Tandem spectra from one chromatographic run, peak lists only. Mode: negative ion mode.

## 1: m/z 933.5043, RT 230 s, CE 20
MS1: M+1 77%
100.9354|219  158.9675|609
158.9790|580  159.9671|151
356.9492|143  359.3952|143
379.1257|1000  456.8333|143
563.2322|143  659.3975|151
707.9425|143  843.5048|151
870.1832|143  915.3671|168

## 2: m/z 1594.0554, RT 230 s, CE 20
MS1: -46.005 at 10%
277.2169|263  278.2170|66
513.3044|53  773.5212|123
774.5287|75  819.5257|1000
820.5282|248

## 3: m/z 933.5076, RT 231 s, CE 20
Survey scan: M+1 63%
100.9360|524  158.9747|295
197.0071|279  233.7604|459
369.2286|279  395.2988|279
531.1733|328  717.1873|279
793.5099|1000  817.0557|279
887.4075|328

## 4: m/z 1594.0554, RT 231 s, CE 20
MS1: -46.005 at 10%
253.0935|43  277.2165|444
513.2996|101  773.5270|290
774.5175|68  819.5316|1000
820.5270|543  845.5311|37
1548.0752|54

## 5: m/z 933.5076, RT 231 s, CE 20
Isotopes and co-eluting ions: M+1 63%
100.9325|290  144.1819|215
158.9712|419  158.9808|1000
159.9816|543  163.9995|215
232.9316|227  274.7035|278
651.2193|379  675.3695|252
793.5145|252  794.4601|252
887.4293|290  915.3805|240

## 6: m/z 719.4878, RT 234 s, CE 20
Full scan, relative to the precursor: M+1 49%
152.9980|129  227.0308|56
253.2186|232  254.2240|43
255.2341|981  256.2393|173
483.2747|1000  484.2794|275
485.2746|36  719.4920|601

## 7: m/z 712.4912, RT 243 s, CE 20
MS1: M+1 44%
140.0152|72  196.0401|35
233.2279|42  255.2360|332
277.2149|1000  278.2194|185
279.2303|150  281.2482|108
712.4922|396

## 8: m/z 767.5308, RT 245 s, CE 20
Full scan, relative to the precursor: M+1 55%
104.0884|58  113.0219|55
175.0286|21  178.8891|39
231.0458|31  255.2312|475
277.2155|35  279.2318|227
280.2152|22  281.2460|44
506.3022|49  530.3169|20
716.5554|23  767.5347|1000

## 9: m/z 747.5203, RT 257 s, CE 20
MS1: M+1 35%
152.9947|147  153.0043|90
227.0259|247  253.2148|387
281.2508|94  283.2606|623
284.2638|239  419.2531|95
511.2978|1000  511.4254|274
512.3107|213  513.2911|55
513.3233|97  747.5226|854

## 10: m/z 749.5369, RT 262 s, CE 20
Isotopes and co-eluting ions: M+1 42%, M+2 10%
152.9969|55  255.2334|716
256.2369|146  257.2324|59
281.2527|30  283.2669|459
283.3258|100  284.2678|45
420.2755|24  512.3121|25
658.2548|36  747.5688|33
749.5383|1000

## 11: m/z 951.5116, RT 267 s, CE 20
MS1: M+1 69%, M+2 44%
497.1812|21  540.1629|116
541.1703|51  554.1807|89
555.1889|374  556.1913|161
557.1866|75  626.2012|73
627.2063|92  628.2089|49
905.5106|84  906.5110|70
907.5167|55  951.5106|1000

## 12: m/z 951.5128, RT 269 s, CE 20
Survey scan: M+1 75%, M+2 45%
540.1660|123  541.1697|58
542.1698|21  554.1830|91
555.1884|325  556.1927|162
557.1921|63  626.2033|77
627.2076|85  628.2103|53
905.5107|81  906.5126|64
907.5150|49  951.5143|1000

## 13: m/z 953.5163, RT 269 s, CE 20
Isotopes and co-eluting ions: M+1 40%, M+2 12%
540.1678|119  541.1691|132
542.1699|59  554.1810|103
555.1885|343  556.1925|330
557.1913|171  626.2040|57
627.2056|106  628.2126|105
906.5148|131  907.5178|83
951.5136|546  953.5188|1000

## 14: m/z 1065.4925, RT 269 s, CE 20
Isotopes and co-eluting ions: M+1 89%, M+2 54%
100.9339|156  158.9748|1000
159.9742|137  635.1191|64
679.1194|72  710.1393|170
711.1348|360  712.1346|226
989.4213|140  990.4534|74
1007.4536|194  1008.4601|98
1009.4536|82  1065.4899|785

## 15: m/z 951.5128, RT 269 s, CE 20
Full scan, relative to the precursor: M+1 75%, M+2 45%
540.1655|110  541.1667|53
553.1769|24  554.1828|100
555.1880|301  556.1909|153
557.1920|66  626.2030|75
627.2090|81  628.2084|49
905.5062|83  906.5119|69
907.5141|49  951.5121|1000

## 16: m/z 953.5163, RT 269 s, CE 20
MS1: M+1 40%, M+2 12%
540.1655|126  541.1697|108
542.1671|68  554.1808|108
555.1862|350  556.1912|323
557.1901|199  626.2032|73
627.2064|119  628.2128|97
906.5128|121  907.5142|97
951.5144|557  953.5162|1000

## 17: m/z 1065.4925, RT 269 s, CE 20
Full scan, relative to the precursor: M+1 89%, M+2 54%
100.9334|123  158.9753|1000
159.9742|110  679.0980|69
710.1320|166  711.1424|333
712.1408|244  713.1442|46
989.4403|62  990.4219|70
1007.4474|202  1008.4512|132
1009.4554|60  1065.4950|570

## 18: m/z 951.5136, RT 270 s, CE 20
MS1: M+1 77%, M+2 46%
540.1660|113  541.1680|52
542.1698|22  554.1822|91
555.1889|316  556.1910|148
557.1920|62  626.2025|74
627.2077|81  628.2108|52
905.5070|89  906.5117|69
907.5146|47  951.5139|1000

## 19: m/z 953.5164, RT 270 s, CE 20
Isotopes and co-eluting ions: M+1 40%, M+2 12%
540.1665|138  541.1686|121
542.1665|79  554.1823|116
555.1882|366  556.1900|352
557.1912|192  626.2036|80
627.2051|110  628.2104|98
906.5129|123  907.5119|96
951.5143|577  953.5169|1000

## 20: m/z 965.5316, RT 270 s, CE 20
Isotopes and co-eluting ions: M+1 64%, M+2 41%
540.1666|73  541.1707|63
542.1713|26  554.1964|94
555.1949|257  556.1864|141
557.1899|64  626.2017|59
627.2006|75  905.5027|81
906.0173|43  906.5104|84
907.5362|34  965.5310|1000

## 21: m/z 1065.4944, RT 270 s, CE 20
100.9339|152  158.9748|1000
159.9732|120  679.1155|61
710.1371|90  711.1381|316
712.1392|142  713.1469|85
989.4396|88  990.4323|126
1007.4485|178  1008.4545|149
1009.4471|51  1065.4867|457

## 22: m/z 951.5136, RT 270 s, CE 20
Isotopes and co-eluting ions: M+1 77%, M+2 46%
540.1657|118  541.1696|55
542.1710|23  554.1810|93
555.1888|299  556.1929|156
557.1924|59  626.2036|76
627.2074|73  628.2137|49
905.5115|83  906.5131|68
907.5134|46  951.5146|1000

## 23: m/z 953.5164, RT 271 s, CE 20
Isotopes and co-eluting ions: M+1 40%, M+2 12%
540.1675|131  541.1678|114
542.1690|68  554.1825|114
555.1901|356  556.1929|311
557.1920|176  626.2056|66
627.2083|112  628.2115|102
906.5110|122  907.5175|79
951.5157|556  953.5190|1000

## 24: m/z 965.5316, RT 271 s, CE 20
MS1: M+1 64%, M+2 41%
497.1701|39  540.1676|112
541.1780|29  554.1898|71
555.1897|345  556.1937|131
557.1921|28  568.2003|46
626.2081|63  627.2026|55
628.2174|26  905.5248|72
956.2875|43  965.5338|1000

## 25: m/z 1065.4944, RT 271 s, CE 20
100.9342|196  158.9749|1000
159.9741|110  679.1179|70
680.1181|75  710.1325|147
711.1403|428  712.1492|221
713.1328|78  989.4379|81
1007.4634|145  1008.4594|177
1009.4695|73  1065.4926|484

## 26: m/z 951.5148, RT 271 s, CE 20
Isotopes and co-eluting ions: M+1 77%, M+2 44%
540.1677|110  541.1703|55
542.1689|26  554.1815|104
555.1899|325  556.1912|154
557.1907|69  626.2045|78
627.2109|69  628.2138|47
905.5079|95  906.5152|61
907.5151|45  951.5150|1000

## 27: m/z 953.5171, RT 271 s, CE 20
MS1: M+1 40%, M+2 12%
540.1679|118  541.1696|136
542.1670|60  554.1844|112
555.1890|351  556.1913|324
557.1904|183  626.2047|62
627.2070|110  628.2074|94
906.5114|119  907.5126|91
951.5145|519  953.5185|1000

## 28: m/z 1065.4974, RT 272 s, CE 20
100.9344|164  158.9746|1000
159.9751|167  654.1543|62
661.1027|113  679.1240|101
680.1207|79  710.1345|132
711.1428|291  712.1414|183
989.4424|66  1007.4549|250
1008.4568|168  1009.4434|154

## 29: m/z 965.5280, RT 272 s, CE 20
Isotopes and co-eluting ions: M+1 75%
540.1591|129  541.1642|35
554.1606|76  554.1970|62
555.1914|354  556.1838|106
626.2081|39  627.1925|69
905.4795|33  905.5353|58
906.5239|57  907.4844|36
907.5419|44  965.5315|1000

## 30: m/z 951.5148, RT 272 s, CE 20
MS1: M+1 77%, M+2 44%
540.1643|107  541.1671|55
542.1625|23  554.1822|87
555.1896|305  556.1920|149
557.1919|59  626.2022|72
627.2073|75  628.2119|52
905.5096|88  906.5111|60
907.5143|47  951.5148|1000

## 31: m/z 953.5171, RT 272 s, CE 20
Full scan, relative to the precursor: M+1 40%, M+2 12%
540.1684|140  541.1703|121
542.1708|74  554.1827|121
555.1875|336  556.1909|333
557.1917|186  626.1998|69
627.2078|126  628.2110|95
906.5104|136  907.5132|87
951.5147|557  953.5168|1000

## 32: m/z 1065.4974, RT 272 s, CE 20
100.9328|210  158.9733|1000
159.9806|89  679.1160|120
710.1012|76  710.1472|178
711.1465|532  712.1313|219
990.4366|76  1007.4414|188
1007.4980|88  1008.4575|198
1009.4517|96  1065.4956|740

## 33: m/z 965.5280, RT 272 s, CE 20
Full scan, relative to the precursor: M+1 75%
497.1879|55  540.1666|154
541.1679|50  554.1807|94
555.1855|237  556.1907|153
557.1978|81  569.2082|74
626.2103|72  627.1971|63
628.2175|37  905.5167|107
906.5165|50  965.5235|1000

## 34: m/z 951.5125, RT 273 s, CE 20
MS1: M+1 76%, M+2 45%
540.1654|116  541.1690|54
542.1666|22  554.1783|102
555.1874|328  556.1895|149
557.1898|59  626.2042|68
627.2074|78  628.2120|43
905.5068|92  906.5132|69
907.5119|47  951.5128|1000

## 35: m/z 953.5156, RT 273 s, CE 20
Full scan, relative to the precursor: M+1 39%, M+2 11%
540.1646|133  541.1693|98
542.1696|55  554.1806|96
555.1887|317  556.1914|346
557.1906|157  626.2016|57
627.2090|101  628.2099|83
906.5148|117  907.5096|102
951.5145|535  953.5184|1000

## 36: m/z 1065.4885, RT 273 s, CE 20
100.9328|217  158.9754|1000
159.9780|122  662.1029|113
679.1153|116  710.1301|142
711.1451|320  712.1298|104
989.4252|104  989.4760|57
990.4368|72  1007.4399|126
1008.4514|130  1065.4944|534

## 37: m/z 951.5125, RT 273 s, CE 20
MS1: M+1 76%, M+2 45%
540.1663|109  541.1714|58
542.1701|24  554.1812|87
555.1890|313  556.1920|147
557.1916|55  626.2057|58
627.2107|75  628.2061|41
905.5093|79  906.5165|55
907.5150|46  951.5150|1000

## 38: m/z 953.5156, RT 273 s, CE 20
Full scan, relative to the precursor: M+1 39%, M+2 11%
540.1640|130  541.1700|105
542.1662|75  554.1818|116
555.1873|373  556.1918|331
557.1913|185  626.2025|57
627.2075|100  628.2076|137
906.5079|105  907.5159|87
951.5140|498  953.5166|1000

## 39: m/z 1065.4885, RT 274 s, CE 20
100.9282|210  156.9823|116
158.9649|294  158.9758|1000
159.9707|100  710.1319|150
711.1309|369  712.1375|299
713.1259|97  991.4476|104
1007.4692|322  1008.4475|141
1009.4293|179  1065.4880|602

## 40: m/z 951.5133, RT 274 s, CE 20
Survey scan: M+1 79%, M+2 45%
497.1808|22  540.1656|103
541.1692|45  554.1831|102
555.1898|321  556.1924|159
557.1934|52  626.2006|75
627.2094|65  628.2141|39
905.5088|77  906.5146|54
907.5167|38  951.5125|1000

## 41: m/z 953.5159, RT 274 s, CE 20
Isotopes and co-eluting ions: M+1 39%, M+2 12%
540.1702|103  541.1653|145
554.1815|126  555.1889|281
556.1924|305  557.1875|137
626.1996|47  627.2051|108
628.2087|78  629.2172|48
906.5101|111  907.5110|68
951.5146|516  953.5173|1000

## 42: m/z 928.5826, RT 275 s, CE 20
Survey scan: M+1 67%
100.9323|142  158.9742|1000
159.9744|129  160.9721|34

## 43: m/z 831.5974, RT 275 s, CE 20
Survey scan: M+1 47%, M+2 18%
279.2314|914  280.2336|274
281.2451|289  283.2610|332
284.2812|46  379.3846|33
419.2654|37  508.3372|39
770.5370|262  770.5754|1000
771.5831|739  772.5814|136
774.0787|70  831.5969|421

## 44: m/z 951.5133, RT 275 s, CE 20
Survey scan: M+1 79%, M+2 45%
540.1697|97  541.1708|68
553.1750|20  554.1862|67
555.1889|285  556.1938|134
557.1902|63  626.2030|87
627.2121|69  628.2157|36
905.5110|88  906.5129|72
907.5302|41  951.5168|1000

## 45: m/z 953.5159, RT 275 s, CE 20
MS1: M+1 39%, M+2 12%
541.1597|84  542.1610|55
554.1866|99  555.1892|288
556.1936|290  557.1954|186
558.1937|58  627.2095|75
629.2110|63  906.5132|96
907.5200|99  908.5219|60
951.5166|510  953.5126|1000

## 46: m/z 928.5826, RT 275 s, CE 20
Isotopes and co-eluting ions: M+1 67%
100.9277|55  100.9335|127
158.9751|1000  159.9775|89
160.9830|39

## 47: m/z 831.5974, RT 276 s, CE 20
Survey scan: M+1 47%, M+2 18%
279.2342|1000  279.3072|36
279.3284|65  280.2383|145
281.2455|57  283.2623|263
490.3585|35  511.3513|34
511.5454|34  770.5241|101
770.5681|521  771.5782|287
772.5697|48  831.6017|211

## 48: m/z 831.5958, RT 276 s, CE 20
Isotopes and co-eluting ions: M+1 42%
279.2322|859  280.2385|183
281.2504|95  283.2635|200
770.5709|1000  771.5782|344
772.5719|256  831.5853|263

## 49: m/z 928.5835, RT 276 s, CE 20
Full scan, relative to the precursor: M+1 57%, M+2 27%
100.9333|196  156.9775|64
158.0150|69  158.9757|1000
159.9776|151

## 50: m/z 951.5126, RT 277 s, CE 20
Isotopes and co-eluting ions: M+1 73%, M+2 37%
159.9711|71  540.1621|119
542.1610|98  554.3931|59
555.1844|316  556.1920|143
557.1841|85  626.1773|35
626.2109|101  627.1984|62
905.5282|73  906.4980|79
907.5203|31  951.5126|1000

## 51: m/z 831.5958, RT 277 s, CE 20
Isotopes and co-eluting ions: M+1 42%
279.2306|1000  280.2315|98
280.2531|189  281.2292|165
283.2602|243  284.2726|123
490.3170|46  544.1052|38
770.5690|629  771.5341|191
771.5696|367  772.5751|108
794.6404|44  831.5963|311

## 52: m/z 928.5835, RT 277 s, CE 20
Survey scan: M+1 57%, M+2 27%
100.9326|261  144.8859|36
156.9813|44  158.9756|1000
159.9771|107

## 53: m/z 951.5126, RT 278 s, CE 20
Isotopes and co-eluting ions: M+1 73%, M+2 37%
540.1683|188  541.1820|28
554.1845|109  555.1926|96
556.1904|93  626.1799|27
626.2296|49  627.2092|155
628.1935|33  628.2264|61
707.4796|31  905.5036|37
906.5295|89  951.5115|1000

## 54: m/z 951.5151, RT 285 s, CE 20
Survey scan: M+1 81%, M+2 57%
540.1778|71  541.1779|49
554.1772|93  555.1511|42
555.1917|251  556.1856|86
557.1884|122  627.2138|28
628.2080|33  629.2203|70
905.4999|90  906.5175|47
907.5267|40  951.5168|1000

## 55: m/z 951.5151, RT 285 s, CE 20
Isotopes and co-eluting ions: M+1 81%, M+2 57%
540.1598|114  541.1643|53
554.1765|86  555.1887|339
556.1900|210  557.2024|76
626.1589|58  626.2042|91
627.2035|50  628.2088|39
905.5131|73  906.5306|61
907.5038|39  951.5118|1000

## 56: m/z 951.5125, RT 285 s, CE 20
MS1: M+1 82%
540.1655|99  541.1657|42
554.1802|81  555.1844|386
556.1971|117  557.1838|95
626.1967|62  627.2111|38
628.2247|74  630.2271|37
905.5203|89  906.4571|62
907.5113|51  951.5104|1000

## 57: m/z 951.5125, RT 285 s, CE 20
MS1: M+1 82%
540.1659|96  541.1708|38
554.1884|75  554.2761|24
555.1920|320  556.1899|114
557.1970|77  569.2014|24
626.2089|68  628.2113|32
905.4993|79  906.5172|48
907.5255|29  951.5115|1000

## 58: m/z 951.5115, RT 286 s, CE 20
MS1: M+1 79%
497.1894|43  540.1627|109
541.1758|38  542.1765|30
554.1812|64  555.1884|213
556.1937|140  557.2129|33
626.2067|39  627.2068|86
905.5093|62  906.5181|64
907.5085|58  951.5164|1000

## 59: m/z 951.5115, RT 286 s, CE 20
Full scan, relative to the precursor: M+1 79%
540.1757|58  541.1804|63
554.1839|73  555.1935|300
556.1926|132  557.1885|60
570.2061|31  626.1980|39
627.1989|55  628.2207|46
905.5115|56  906.5178|67
907.5101|62  951.5130|1000

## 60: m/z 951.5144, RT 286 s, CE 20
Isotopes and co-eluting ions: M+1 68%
540.1683|93  541.1708|98
543.1836|32  554.1800|105
555.1909|337  556.1942|145
557.1873|64  626.2050|77
627.2152|52  674.8559|39
905.4898|27  906.4897|67
907.5013|39  951.5156|1000

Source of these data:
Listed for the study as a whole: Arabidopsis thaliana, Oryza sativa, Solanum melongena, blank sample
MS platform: Waters XEVO-G2QTOF
Title: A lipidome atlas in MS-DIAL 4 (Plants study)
